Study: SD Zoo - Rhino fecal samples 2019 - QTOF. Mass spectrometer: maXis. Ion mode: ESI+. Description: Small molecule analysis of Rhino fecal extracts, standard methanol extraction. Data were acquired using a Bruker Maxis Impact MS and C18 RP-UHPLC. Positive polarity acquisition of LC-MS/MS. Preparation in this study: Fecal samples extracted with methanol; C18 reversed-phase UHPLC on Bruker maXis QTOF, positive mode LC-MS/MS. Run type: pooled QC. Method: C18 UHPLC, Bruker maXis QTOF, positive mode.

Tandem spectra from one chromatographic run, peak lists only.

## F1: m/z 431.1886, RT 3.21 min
MZ,Intensity
299.1126,3
350.9857,2
405.2029,3
428.8859,3
429.1705,3
431.1895,100

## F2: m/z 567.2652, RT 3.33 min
MZ,Intensity
255.0921,8
295.1535,9
339.1412,8
345.1521,9
567.2627,100

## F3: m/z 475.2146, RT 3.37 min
MZ,Intensity
313.9837,4
473.1657,8
473.2024,9
475.2128,100

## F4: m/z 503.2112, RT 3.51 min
MZ,Intensity
207.0465,5
217.1017,12
279.1791,5
299.1369,6
501.2088,6
503.2114,100

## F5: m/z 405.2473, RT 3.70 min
MZ,Intensity
125.0993,2
135.0412,3
160.9883,3
197.0105,3
199.0076,6
215.0236,2
233.0758,11
234.0818,2
240.0322,2
243.0611,2
267.0550,2
285.0603,2
403.2207,3
403.7115,2
405.2458,100

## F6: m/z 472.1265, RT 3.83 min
MZ,Intensity
125.0611,3
173.0777,11
193.0864,2
209.0718,2
210.9998,2
215.0268,3
294.0407,12
340.0457,4
440.0977,5
472.1230,100

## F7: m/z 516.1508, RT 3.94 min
MZ,Intensity
199.0922,1
209.0776,1
213.1602,1
217.1045,20
218.1076,1
237.1071,1
244.1281,1
294.0433,5
337.2490,1
340.0449,2
462.2654,2
484.1338,2
516.1517,100

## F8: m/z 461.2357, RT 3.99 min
MZ,Intensity
97.0630,2
123.0410,2
181.0861,3
183.0607,2
217.0742,2
227.0606,2
267.1276,2
269.1369,2
329.1590,2
375.2021,3
413.1832,2
459.1843,6
461.2374,100

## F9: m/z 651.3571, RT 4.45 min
MZ,Intensity
158.9783,5
211.0943,7
293.1355,6
307.1626,6
353.1604,5
554.2457,23
651.3553,100

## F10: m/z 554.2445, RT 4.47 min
MZ,Intensity
113.0610,7
123.0399,8
132.9925,7
137.0593,7
181.0840,7
323.1151,6
339.1267,6
371.1705,6
484.2497,5
518.2336,8
536.2366,22
537.2485,10
554.2466,100

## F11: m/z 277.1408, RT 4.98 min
MZ,Intensity
123.0787,4
139.0072,5
173.0550,9
201.0469,100
202.0482,7
219.0565,53
220.0623,6
277.1404,13

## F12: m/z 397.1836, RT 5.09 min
MZ,Intensity
113.0611,8
115.0731,5
123.0404,5
123.0810,9
139.0747,4
145.1037,3
181.0842,4
184.9836,3
209.0782,4
221.0783,5
223.0906,3
311.1512,11
397.1815,100

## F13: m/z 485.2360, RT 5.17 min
MZ,Intensity
95.0848,3
113.0600,3
123.0420,10
123.0779,4
176.0328,3
197.0788,3
209.0798,5
237.1059,3
255.1150,3
399.2022,7
465.2449,3
483.2225,3
485.2343,100

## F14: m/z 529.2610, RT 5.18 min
MZ,Intensity
111.0790,4
123.0418,11
137.0963,5
139.0058,6
139.0755,6
165.0886,4
179.1082,5
181.0805,4
193.0831,5
195.1011,12
197.0710,4
209.0768,6
223.0924,6
239.1225,4
249.1121,4
253.1015,6
255.1212,4
267.1129,4
295.1725,4
341.1530,5
411.2300,4
529.2650,100

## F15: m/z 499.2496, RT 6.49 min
MZ,Intensity
86.0975,8
104.1085,22
121.0626,4
123.0427,10
124.9998,11
157.0191,4
181.0839,8
184.0731,100
185.0786,15
193.0819,8
195.0968,5
211.0941,4
251.1249,4
255.1222,5
367.1683,5
496.3404,11
497.3367,5

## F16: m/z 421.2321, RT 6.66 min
MZ,Intensity
120.9700,4
137.0970,4
141.0923,6
146.9814,43
157.0205,4
179.0675,6
203.0441,13
209.0768,6
221.0544,30
222.0609,7
253.1062,5
277.1201,6
277.1446,6
321.1431,100
322.1520,11
335.1825,4
341.2682,10
363.2165,6
419.1838,16
419.2779,5
421.2304,82

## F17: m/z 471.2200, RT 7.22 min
MZ,Intensity
81.0677,45
95.0854,32
97.0662,41
109.0667,41
111.0443,48
123.0417,100
137.0563,35
181.0864,61
195.0983,35
209.0788,75
211.0898,59
223.0926,87
237.1129,36
239.0890,36
267.1207,61

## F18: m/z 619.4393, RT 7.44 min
MZ,Intensity
269.9406,4
287.9466,6
289.9453,9
291.9361,4
331.9539,12
351.9578,8
353.9566,5
373.9676,5
391.9815,5
393.9698,21
413.9755,13
415.9734,13
455.9869,15
457.9857,5
475.9941,25
477.9883,38
540.0059,100
541.0079,9
558.0166,33
619.4390,54

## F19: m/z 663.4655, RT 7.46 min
MZ,Intensity
97.0642,4
123.0417,14
123.0805,6
137.0584,4
138.0637,5
181.0824,8
184.0724,5
193.0845,6
195.1005,7
197.0804,9
209.0783,5
211.0943,6
213.1085,3
221.1141,3
235.0951,4
251.1214,6
253.1011,4
255.1216,3
271.1143,8
275.1237,5
295.1156,3
295.1488,6
311.1460,4
325.1652,6
327.1758,7
329.1626,5
333.1544,4
423.1983,3
661.3678,6
663.4662,100

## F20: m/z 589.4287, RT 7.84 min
MZ,Intensity
123.0433,12
136.0516,3
137.0565,6
179.0659,3
179.1062,9
181.0851,6
183.0674,4
193.0807,3
197.0765,10
198.0790,3
209.0762,6
211.0940,6
221.1180,3
223.0899,3
225.0752,5
237.1122,8
239.1262,3
251.1269,4
253.1066,4
255.1212,5
267.1199,5
269.1353,4
271.1163,5
283.1190,4
295.1472,3
311.1576,4
313.2495,3
319.1945,4
325.1621,3
329.1566,7
330.1607,4
343.1749,3
345.1576,3
558.0104,4
587.3838,4
589.4285,100

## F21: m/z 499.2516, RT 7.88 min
MZ,Intensity
107.0848,29
111.0780,19
123.0416,90
123.0778,35
133.0862,21
137.0568,63
139.0730,38
153.0536,19
165.0528,20
175.1149,31
179.0675,40
179.1073,56
181.0806,100
193.0825,44
195.1024,45
196.1034,22
197.0765,20
211.0957,25
225.0722,31
235.1292,37
237.1069,61
237.1519,23
249.1213,21
251.1268,59
255.1225,26
267.1215,21
269.1366,18
283.1126,18
295.1513,65
296.1550,26
307.1512,24
309.1659,36
311.1429,32
329.1608,21
351.1802,21
496.2581,24

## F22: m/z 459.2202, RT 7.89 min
MZ,Intensity
123.0416,13
181.0834,6
183.0625,5
197.0788,13
237.1135,5
255.1212,10
329.1565,5
457.3500,100

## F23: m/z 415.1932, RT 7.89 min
MZ,Intensity
109.1003,6
111.0046,5
119.0822,10
123.0416,9
123.0824,9
165.0522,5
181.0829,10
205.1222,6
209.0786,15
223.0916,5
225.1104,7
241.1011,5
251.0901,8
255.1213,9
331.2141,6
413.3258,100

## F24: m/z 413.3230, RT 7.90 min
MZ,Intensity
119.0870,4
123.0401,8
123.0778,6
139.0781,3
179.0677,7
179.1033,5
197.0795,5
209.0777,14
223.0943,4
253.1436,3
283.1161,5
411.2003,4
413.3256,100

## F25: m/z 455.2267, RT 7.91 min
MZ,Intensity
97.0638,22
109.0995,26
123.0420,100
123.0815,37
125.0952,32
137.0580,64
151.0547,23
151.0776,24
163.0720,22
179.0672,31
179.1039,31
181.0820,60
183.0644,68
191.1050,26
193.0851,32
195.0999,34
197.0774,29
207.0960,22
209.0778,85
235.1278,29
237.1088,55
253.1061,23
253.1358,30
255.1206,28
267.1165,24
269.1379,45
325.1602,28
363.1847,22
453.2436,27

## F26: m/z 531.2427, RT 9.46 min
MZ,Intensity
121.0612,12
123.0419,100
137.0573,68
138.0654,11
139.0703,11
151.0728,13
163.0744,10
165.0519,18
179.0676,18
179.1056,10
181.0815,33
183.0632,19
193.0842,15
195.1008,15
197.0792,33
209.0783,32
211.0945,34
213.0717,9
223.0965,18
237.1128,22
251.1257,15
253.1029,14
255.1207,47
265.1399,10
267.1187,20
269.1337,13
271.1141,14
281.1320,14
309.1349,11
311.1473,17
323.1452,9
341.1536,15
367.1753,10
529.2532,12
529.4155,25
531.2427,14

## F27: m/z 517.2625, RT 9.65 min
MZ,Intensity
121.0626,20
123.0419,87
123.0833,16
137.0565,55
165.0525,16
177.0891,17
178.0943,12
179.0714,17
181.0839,48
183.0638,33
193.0842,17
195.0989,55
196.1052,15
197.0790,49
209.0767,13
209.1143,12
211.0938,27
221.1133,12
235.1308,17
237.1093,54
239.1230,15
251.1275,20
253.1418,15
255.1218,31
271.1135,17
293.1336,13
293.1703,11
295.1517,19
311.1493,14
385.1919,15
387.2054,16
459.4099,12
515.2909,16
515.3583,24
515.4451,100
517.2595,13

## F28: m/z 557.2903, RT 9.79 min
MZ,Intensity
123.0409,100
137.0581,34
163.0742,16
165.0524,18
165.0879,12
177.0903,22
179.0702,22
179.1046,22
181.0845,52
193.0824,22
195.1005,37
197.0787,43
209.0769,25
209.1137,15
211.0931,14
221.1164,22
223.0939,33
235.1309,21
237.1084,43
239.1259,27
251.1280,20
253.1053,15
253.1402,26
255.1229,30
265.1396,17
267.1214,20
269.1358,22
295.1490,24
309.1665,20
311.1469,22
313.1641,13
335.1838,12
365.1944,12
369.1920,14
555.2750,26
557.2938,25

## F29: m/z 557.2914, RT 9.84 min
MZ,Intensity
121.0630,17
123.0426,100
123.0799,20
124.0459,17
137.0573,42
139.0761,18
163.0736,22
177.0889,25
179.0677,21
179.1024,24
181.0838,35
183.0613,21
193.0825,30
195.0988,39
197.0782,42
209.0782,23
211.0974,16
221.1145,21
223.0942,26
235.1305,36
237.1090,46
239.0906,17
251.1267,25
253.1032,25
255.1199,54
279.1201,18
279.1567,17
283.1153,19
293.1352,15
295.1505,34
311.1495,30
313.1603,32
329.1578,14
369.1872,18
555.2792,23
557.2900,42

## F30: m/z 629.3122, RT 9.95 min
MZ,Intensity
123.0421,100
123.0791,15
137.0570,54
181.0839,59
183.0638,27
195.0980,25
197.0781,57
209.0784,30
211.0928,22
221.1150,17
223.0947,28
235.1291,22
237.1102,22
239.1254,15
251.1269,24
253.1073,14
253.1412,16
255.1193,38
267.1183,16
279.1573,19
293.1396,16
295.1508,41
297.1318,17
309.1317,18
311.1443,15
311.1829,15
323.1425,34
325.1639,27
329.1568,55
341.1593,28
351.1805,18
367.1721,14
369.1785,17
385.1814,16
627.3045,24
627.5219,24

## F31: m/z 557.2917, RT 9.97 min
MZ,Intensity
121.0626,23
123.0415,100
137.0571,44
163.0733,14
165.0521,18
177.0894,22
179.0701,22
179.1048,18
181.0831,65
193.0862,23
195.0991,47
197.0776,40
207.0985,14
209.0782,39
221.1164,20
223.0953,33
235.1322,27
237.1093,46
251.0892,14
251.1248,21
253.1042,18
253.1407,14
255.1214,39
267.1229,19
293.1380,21
295.1158,21
295.1515,41
296.1513,16
307.1530,25
309.1658,15
311.1450,33
313.1622,23
325.1611,15
351.1730,16
555.2764,21
557.2874,18

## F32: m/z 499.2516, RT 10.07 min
MZ,Intensity
121.0625,25
123.0420,100
123.0787,12
137.0569,34
163.0737,16
177.0910,16
179.0688,29
179.1033,31
181.0837,76
183.0630,20
193.0833,34
195.0994,39
197.0781,29
207.0973,12
209.0799,26
211.0932,12
221.1145,11
223.0921,28
235.1310,27
237.1094,59
237.1488,12
251.0892,11
251.1242,24
253.1031,15
253.1416,11
255.1179,36
267.1236,20
295.1537,31
307.1556,14
309.1349,12
309.1660,14
311.1453,12
367.2062,14
369.1881,23
497.2351,13
497.2750,29

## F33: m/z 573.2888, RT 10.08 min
MZ,Intensity
123.0422,100
137.0573,43
139.0727,18
163.0704,16
165.0530,18
179.0692,19
181.0834,93
183.0631,18
193.0848,19
195.0982,38
197.0783,55
209.0788,35
211.0952,18
221.1146,23
223.0953,31
235.1284,23
237.1104,49
239.0901,17
239.1240,15
251.1250,27
253.1428,18
255.1210,66
267.1151,17
281.1360,20
295.1516,26
297.1330,16
309.1643,15
311.1469,39
313.1605,29
329.1604,54
365.1933,15
383.2051,16
570.3109,17
571.2890,17
571.4676,25
573.2925,47

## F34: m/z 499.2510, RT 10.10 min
MZ,Intensity
121.0610,24
123.0416,100
123.0813,20
137.0574,43
139.0721,19
163.0715,14
177.0866,19
179.1056,20
181.0829,72
183.0622,17
193.0849,30
195.0996,54
197.0772,40
209.0788,29
211.0931,14
221.1133,13
223.0926,28
235.1266,16
237.1102,61
237.1445,16
239.0886,13
239.1242,14
251.1276,21
253.1023,19
253.1390,18
255.1206,29
267.1190,19
283.1143,13
293.1351,14
293.1732,15
295.1487,26
297.1317,15
309.1690,17
311.1455,15
369.1890,19
499.2467,20

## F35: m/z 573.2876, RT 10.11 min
MZ,Intensity
121.0625,21
123.0415,100
137.0573,57
165.0488,18
179.0684,22
181.0841,56
183.0638,19
193.0843,17
195.0983,54
197.0779,59
209.0813,19
209.1139,12
211.0947,17
223.0965,30
235.1304,14
237.1102,32
237.1463,15
239.1277,23
251.1258,28
253.1037,12
253.1409,25
255.1202,54
267.1188,14
269.1380,18
279.1204,14
293.1356,12
295.1530,28
311.1472,26
313.1607,15
325.1313,12
329.1603,31
369.1875,18
570.3018,17
571.2830,17
571.4703,27
573.2945,32

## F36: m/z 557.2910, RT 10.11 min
MZ,Intensity
121.0612,18
123.0422,100
137.0568,46
163.0750,16
177.0881,32
179.0686,25
179.1042,25
181.0854,65
183.0621,22
193.0823,21
195.0985,36
197.0786,54
209.0795,26
211.0973,21
221.1120,17
223.0942,23
235.1319,25
237.1079,44
251.1255,24
253.1060,22
253.1413,25
255.1204,35
267.1204,16
277.1421,18
283.1163,16
293.1754,19
295.1142,17
295.1518,46
309.1632,25
311.1460,29
311.2951,16
313.1634,17
341.1550,16
367.2087,16
555.2787,22
557.2906,34

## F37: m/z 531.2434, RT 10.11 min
MZ,Intensity
121.0635,17
123.0416,100
137.0571,55
139.0751,18
165.0534,11
179.0671,25
181.0842,18
183.0628,21
193.0818,23
195.1008,29
197.0787,80
209.0783,37
211.0917,48
223.0981,20
237.1087,36
239.0885,12
251.0869,13
251.1251,15
253.1414,14
255.1195,55
267.1225,25
269.1381,18
271.1128,19
281.1369,11
293.1346,12
295.1503,15
309.1640,14
311.1448,13
325.1603,11
329.1608,18
339.1810,17
385.1814,12
399.1969,11
473.3913,12
529.2766,34
529.4564,40

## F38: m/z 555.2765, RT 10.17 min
MZ,Intensity
123.0417,100
123.0814,15
137.0586,39
163.0742,15
165.0491,17
177.0883,22
179.0662,29
179.1047,14
181.0831,77
183.0628,18
193.0831,30
195.0983,39
197.0786,32
209.0789,29
209.1164,16
211.0949,15
221.1142,20
223.0921,24
235.1294,26
237.1096,57
239.1260,18
251.1263,34
255.1190,27
267.1208,31
269.1353,21
283.1189,15
293.1730,20
295.1520,31
307.1523,18
309.1696,18
311.1463,26
313.1618,27
349.1624,14
351.1811,16
553.2634,26
553.3003,24

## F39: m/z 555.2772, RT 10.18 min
MZ,Intensity
123.0424,100
123.0805,14
137.0565,39
164.0795,18
165.0522,17
179.0684,21
181.0838,73
183.0632,22
193.0841,20
195.0988,43
197.0785,47
209.0788,39
209.1167,15
211.0951,19
221.1150,23
223.0925,25
235.1306,33
237.1106,58
239.0896,19
239.1238,16
251.1269,37
253.1021,19
255.1212,24
267.1216,27
277.1424,16
279.1206,17
283.1142,18
291.1566,25
295.1498,41
307.1558,14
309.1641,16
311.1495,32
313.1612,15
329.1559,19
367.1735,21
553.2956,23

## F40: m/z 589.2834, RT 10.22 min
MZ,Intensity
123.0418,100
137.0569,43
153.0524,14
163.0730,18
165.0544,14
181.0832,59
183.0635,20
193.0841,18
195.0993,43
197.0781,37
209.0789,25
211.0936,30
223.0935,20
237.1105,17
239.0873,15
251.1248,20
253.1050,18
253.1412,18
255.1197,54
267.1209,14
269.1342,17
271.1140,11
283.1131,14
295.1503,19
311.1494,20
325.1625,16
327.1432,16
329.1563,38
341.1546,12
343.1743,11
369.1902,13
587.3022,24
587.3536,21
587.3987,20
587.5013,25
587.5494,16
